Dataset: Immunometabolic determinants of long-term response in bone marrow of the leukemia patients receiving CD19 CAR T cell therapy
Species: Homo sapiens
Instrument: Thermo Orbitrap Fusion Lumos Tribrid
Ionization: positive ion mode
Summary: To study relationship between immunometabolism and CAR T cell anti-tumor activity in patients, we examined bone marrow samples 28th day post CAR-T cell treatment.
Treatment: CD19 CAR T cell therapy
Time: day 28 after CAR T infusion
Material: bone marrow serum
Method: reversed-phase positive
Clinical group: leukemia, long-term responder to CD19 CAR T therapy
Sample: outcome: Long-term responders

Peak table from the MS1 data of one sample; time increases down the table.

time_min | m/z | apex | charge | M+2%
10.99 | 536.4017 | 7.1e5 | - | -
11.00 | 359.7436 | 5.6e6 | - | -
11.00 | 269.2264 | 4.0e6 | - | -
11.00 | 585.3868 | 2.7e6 | - | -
11.00 | 190.0009 | 2.5e6 | - | -
11.00 | 586.3900 | 1.6e6 | - | -
11.00 | 584.8862 | 1.6e6 | - | -
11.00 | 215.1177 | 1.6e6 | - | -
11.00 | 489.3553 | 1.2e6 | - | -
11.00 | 743.5127 | 8.7e5 | - | -
11.00 | 596.8873 | 8.1e5 | - | -
11.00 | 572.8848 | 8.0e5 | - | -
11.00 | 341.1953 | 7.5e5 | - | -
11.00 | 704.4906 | 7.4e5 | - | -
11.00 | 539.4305 | 7.4e5 | - | -
11.01 | 348.2380 | 8.2e5 | - | -
11.01 | 460.2035 | 7.9e5 | - | -
11.02 | 169.0859 | 1.6e6 | - | -
11.02 | 374.2537 | 1.5e6 | - | -
11.02 | 733.5093 | 1.4e6 | - | -
11.02 | 453.2096 | 9.9e5 | - | -
11.02 | 372.2383 | 9.8e5 | - | -
11.02 | 783.1440 | 9.5e5 | - | -
11.02 | 673.5286 | 7.0e5 | - | -
11.03 | 339.1627 | 5.2e6 | - | -
11.03 | 781.5564 | 4.5e6 | - | -
11.03 | 828.5511 | 4.4e6 | 1 | -
11.03 | 785.5854 | 3.7e6 | - | -
11.03 | 141.9936 | 3.1e6 | - | -
11.03 | 518.3217 | 2.9e6 | - | -
11.03 | 338.1657 | 2.9e6 | - | -
11.03 | 383.2041 | 2.8e6 | - | -
11.03 | 830.5676 | 2.6e6 | 1 | -
11.03 | 587.5485 | 2.2e6 | 1 | -
11.03 | 792.5518 | 2.1e6 | - | -
11.03 | 810.5916 | 1.9e6 | - | -
11.03 | 778.5360 | 1.9e6 | 1 | -
11.03 | 559.3971 | 1.9e6 | - | -
11.03 | 381.1885 | 1.8e6 | - | -
11.03 | 770.3670 | 1.8e6 | - | -
11.03 | 721.3295 | 1.6e6 | - | -
11.03 | 451.3031 | 1.6e6 | - | -
11.03 | 341.1583 | 1.5e6 | - | -
11.03 | 409.1838 | 1.4e6 | - | -
11.03 | 455.2255 | 1.4e6 | - | -
11.03 | 441.2096 | 1.3e6 | - | -
11.03 | 348.2016 | 1.3e6 | - | -
11.03 | 114.0165 | 1.2e6 | - | -
11.03 | 462.3063 | 1.2e6 | - | -
11.03 | 708.5109 | 1.2e6 | - | -
11.03 | 101.0116 | 1.1e6 | - | -
11.03 | 533.3817 | 1.1e6 | - | -
11.03 | 437.2147 | 1.1e6 | - | -
11.03 | 383.1678 | 8.7e5 | - | -
11.03 | 441.2460 | 8.7e5 | - | -
11.03 | 802.5365 | 8.6e5 | - | -
11.03 | 376.1964 | 8.1e5 | - | -
11.03 | 267.1590 | 7.9e5 | - | -
11.03 | 716.5518 | 7.3e5 | - | -
11.03 | 528.1211 | 7.2e5 | - | -
11.03 | 488.2854 | 7.2e5 | - | -
11.03 | 495.2565 | 7.2e5 | - | -
11.03 | 546.3298 | 7.1e5 | - | -
11.03 | 430.2437 | 7.1e5 | - | -
11.03 | 525.2673 | 6.9e5 | - | -
11.03 | 381.1522 | 6.8e5 | - | -
11.04 | 353.1572 | 2.7e6 | - | -
11.04 | 477.3552 | 2.2e6 | - | -
11.04 | 367.1728 | 1.9e6 | - | -
11.04 | 162.9674 | 1.8e6 | - | -
11.04 | 397.1835 | 1.7e6 | - | -
11.04 | 517.3872 | 1.7e6 | - | -
11.04 | 295.1156 | 1.6e6 | - | -
11.04 | 439.2304 | 1.6e6 | - | -
11.04 | 379.1917 | 1.5e6 | - | -
11.04 | 731.5004 | 1.4e6 | - | -
11.04 | 411.1992 | 1.3e6 | - | -
11.04 | 309.1312 | 1.3e6 | - | -
11.04 | 425.2150 | 1.3e6 | - | -
11.04 | 112.5195 | 1.2e6 | - | -
11.04 | 379.1730 | 1.1e6 | - | -
11.04 | 395.1675 | 1.1e6 | - | -
11.04 | 497.2724 | 1.1e6 | - | -
11.04 | 439.1939 | 1.1e6 | - | -
11.04 | 390.2123 | 1.0e6 | - | -
11.04 | 423.1993 | 1.0e6 | - | -
11.04 | 451.2304 | 9.6e5 | - | -
11.04 | 483.2570 | 9.4e5 | - | -
11.04 | 167.1067 | 9.0e5 | - | -
11.04 | 385.1838 | 8.8e5 | - | -
11.04 | 444.2593 | 8.7e5 | - | -
11.04 | 541.3868 | 7.8e5 | - | -
11.04 | 369.1889 | 7.7e5 | - | -
11.04 | 511.2511 | 7.5e5 | - | -
11.04 | 474.3060 | 7.3e5 | - | -
11.04 | 511.2884 | 7.2e5 | - | -
11.05 | 522.5973 | 4.8e6 | 1 | -
11.05 | 431.3521 | 1.9e6 | - | -
11.05 | 509.3813 | 1.7e6 | - | -
11.05 | 672.5262 | 1.2e6 | - | -
